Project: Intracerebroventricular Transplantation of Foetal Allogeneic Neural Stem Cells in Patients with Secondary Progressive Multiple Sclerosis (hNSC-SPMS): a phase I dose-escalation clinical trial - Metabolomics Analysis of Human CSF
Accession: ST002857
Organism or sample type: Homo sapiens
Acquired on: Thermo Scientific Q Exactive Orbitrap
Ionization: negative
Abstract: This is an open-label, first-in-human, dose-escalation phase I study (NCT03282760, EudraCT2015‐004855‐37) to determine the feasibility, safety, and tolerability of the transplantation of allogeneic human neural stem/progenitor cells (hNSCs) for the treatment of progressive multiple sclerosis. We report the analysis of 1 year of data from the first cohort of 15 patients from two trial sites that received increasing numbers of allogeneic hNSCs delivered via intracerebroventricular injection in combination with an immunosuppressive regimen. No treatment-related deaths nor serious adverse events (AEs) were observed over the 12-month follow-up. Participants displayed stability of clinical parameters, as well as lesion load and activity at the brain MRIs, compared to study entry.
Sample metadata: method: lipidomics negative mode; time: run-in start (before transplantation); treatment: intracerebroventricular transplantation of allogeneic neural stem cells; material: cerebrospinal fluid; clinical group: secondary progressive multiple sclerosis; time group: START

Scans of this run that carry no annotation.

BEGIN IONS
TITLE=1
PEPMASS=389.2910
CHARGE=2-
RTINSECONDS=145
373.0461 4
317.0359 2
301.0056 9
299.0267 100
282.9952 65
266.9636 10
208.9758 37
59.0123 2
END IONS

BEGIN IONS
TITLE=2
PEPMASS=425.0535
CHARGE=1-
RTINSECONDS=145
208.7148 99
125.9870 95
83.5700 81
75.2565 81
62.8768 100
56.0145 81
END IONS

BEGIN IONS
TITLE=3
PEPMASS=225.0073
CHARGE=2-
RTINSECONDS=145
243.0357 48
208.9937 75
208.9748 37
151.0051 60
149.0083 53
94.9967 31
92.9999 55
76.9861 34
74.9893 100
END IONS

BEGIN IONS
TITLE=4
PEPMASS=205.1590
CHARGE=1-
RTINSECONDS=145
205.1593 100
124.0738 3
76.9481 2
72.9800 3
71.0544 3
69.9670 3
END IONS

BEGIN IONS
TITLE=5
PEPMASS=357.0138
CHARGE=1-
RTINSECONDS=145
357.0149 100
336.0289 11
315.0588 17
299.0260 11
297.0482 38
264.9818 15
223.0301 12
200.8103 10
149.0088 13
134.8889 10
110.1460 10
73.8907 10
61.8993 10
END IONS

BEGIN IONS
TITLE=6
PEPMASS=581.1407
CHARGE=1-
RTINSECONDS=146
571.8386 9
556.2957 9
490.9973 14
406.0028 9
239.0598 13
223.0281 100
165.0402 27
150.1038 7
149.0085 10
91.0206 71
END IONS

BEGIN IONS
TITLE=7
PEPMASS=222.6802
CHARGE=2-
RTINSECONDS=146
241.0387 25
206.9969 47
149.0085 70
93.0000 53
74.9893 100
END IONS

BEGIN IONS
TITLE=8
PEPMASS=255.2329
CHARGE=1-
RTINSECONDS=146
255.2329 100
129.9196 1
END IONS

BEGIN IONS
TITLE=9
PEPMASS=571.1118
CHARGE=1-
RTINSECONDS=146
501.3387 100
393.8559 93
145.1093 75
142.1153 80
END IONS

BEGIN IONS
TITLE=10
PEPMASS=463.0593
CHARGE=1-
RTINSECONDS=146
463.0582 35
373.0638 100
373.0091 38
372.0662 18
364.2796 9
340.9872 16
285.9001 10
282.9930 18
282.9629 15
282.0172 13
281.0152 13
99.1140 9
91.0385 13
89.0415 87
END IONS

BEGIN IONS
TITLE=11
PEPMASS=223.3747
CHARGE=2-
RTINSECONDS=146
206.9966 37
149.0087 46
93.0000 44
74.9893 100
END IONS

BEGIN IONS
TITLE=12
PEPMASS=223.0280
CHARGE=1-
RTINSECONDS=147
223.0281 100
206.9972 3
149.0084 4
93.0000 2
74.9894 6
END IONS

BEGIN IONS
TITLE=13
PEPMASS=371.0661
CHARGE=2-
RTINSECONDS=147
371.0695 8
223.0280 100
213.4700 6
199.5564 6
176.7890 6
156.0500 6
149.0084 42
117.1395 6
110.6584 6
99.8882 6
89.0415 70
END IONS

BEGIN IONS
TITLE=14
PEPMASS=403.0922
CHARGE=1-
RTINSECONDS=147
403.0926 4
387.0619 10
371.0651 3
339.0056 3
315.0209 3
313.0426 100
301.0057 3
299.0267 12
297.0124 7
282.9954 7
281.0150 13
264.9848 30
149.0082 3
89.0415 9
END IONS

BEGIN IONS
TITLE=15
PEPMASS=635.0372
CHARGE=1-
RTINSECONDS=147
433.4316 13
418.9597 100
371.5000 13
201.6006 13
113.3286 14
79.1697 12
62.1877 15
END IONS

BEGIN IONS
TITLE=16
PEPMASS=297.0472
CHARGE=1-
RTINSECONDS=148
297.0473 100
282.9948 7
281.0160 23
265.7577 1
264.9847 37
253.0554 1
223.0284 3
197.1838 1
149.0085 60
105.9351 1
92.9998 2
74.9893 3
71.0825 1
59.9659 1
END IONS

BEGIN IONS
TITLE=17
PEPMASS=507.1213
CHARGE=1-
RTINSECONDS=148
282.9947 60
258.7913 49
225.0081 77
223.0281 100
127.0091 52
103.9679 42
89.0410 58
85.0321 41
59.0125 69
END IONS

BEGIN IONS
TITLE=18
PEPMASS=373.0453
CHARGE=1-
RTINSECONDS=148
373.0449 37
358.9944 7
357.0144 26
301.0053 3
282.9953 100
266.9644 10
225.0272 3
225.0072 2
223.0291 3
149.0093 3
92.9999 3
91.0208 21
89.0414 12
74.9894 3
END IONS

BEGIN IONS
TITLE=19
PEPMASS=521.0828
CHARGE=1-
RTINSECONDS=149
521.0831 55
431.0355 65
371.0687 41
340.9824 100
299.0246 29
282.9968 52
165.8598 27
89.0414 65
54.0420 17
END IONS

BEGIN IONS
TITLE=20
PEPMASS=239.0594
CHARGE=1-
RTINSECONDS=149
223.0280 100
91.0206 11
74.9893 3
END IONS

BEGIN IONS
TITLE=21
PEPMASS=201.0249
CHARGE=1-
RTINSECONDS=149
201.0253 12
159.0141 6
157.0348 5
59.0124 100
END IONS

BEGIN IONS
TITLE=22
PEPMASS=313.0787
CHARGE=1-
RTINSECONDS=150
223.0280 3
93.0000 12
91.0207 100
74.9893 12
END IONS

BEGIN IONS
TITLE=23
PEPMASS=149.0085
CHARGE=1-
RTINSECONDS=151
149.0085 100
92.9999 5
74.9893 8
59.9657 1
END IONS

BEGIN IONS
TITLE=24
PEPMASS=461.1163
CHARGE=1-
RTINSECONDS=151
461.1152 3
445.0851 9
375.0237 3
371.0661 100
357.0134 4
355.0352 7
339.0034 19
282.9953 9
281.0159 31
264.9848 4
223.0279 3
89.0414 96
END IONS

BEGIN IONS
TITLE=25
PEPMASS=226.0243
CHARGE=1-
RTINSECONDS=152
226.0261 100
209.9944 2
209.9751 2
154.0945 1
152.0074 1
150.0091 1
132.9547 1
94.9968 2
93.9994 1
92.9999 2
76.9861 2
75.9888 2
74.9893 1
END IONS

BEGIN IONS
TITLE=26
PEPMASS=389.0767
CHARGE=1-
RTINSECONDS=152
373.0444 5
317.0369 3
301.0056 9
299.0266 100
282.9953 63
266.9641 10
208.9759 34
59.0124 5
END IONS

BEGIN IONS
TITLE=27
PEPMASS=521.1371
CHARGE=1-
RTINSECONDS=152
461.1156 11
445.0865 10
431.0329 16
415.0022 9
398.9698 6
371.0661 100
355.0354 7
340.9826 39
339.0034 13
299.0267 17
282.9959 19
281.0159 23
89.0414 73
59.0124 47
END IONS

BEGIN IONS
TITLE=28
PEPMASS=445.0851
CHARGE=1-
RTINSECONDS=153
445.0854 41
357.0144 8
355.0347 40
339.0033 8
282.9950 13
264.9859 2
89.0414 100
END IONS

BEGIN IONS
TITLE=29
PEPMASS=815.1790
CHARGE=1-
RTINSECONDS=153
653.0919 29
563.0440 24
490.9979 100
339.2812 20
305.7316 21
301.3053 19
90.9640 22
89.0414 88
END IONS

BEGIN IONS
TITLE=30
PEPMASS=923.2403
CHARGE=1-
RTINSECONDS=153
593.1254 3
461.1162 33
445.0851 12
389.0780 2
375.0237 2
373.0461 2
371.0661 100
357.0134 2
355.0357 6
339.0032 11
299.0265 12
282.9955 6
281.0161 18
89.0414 44
END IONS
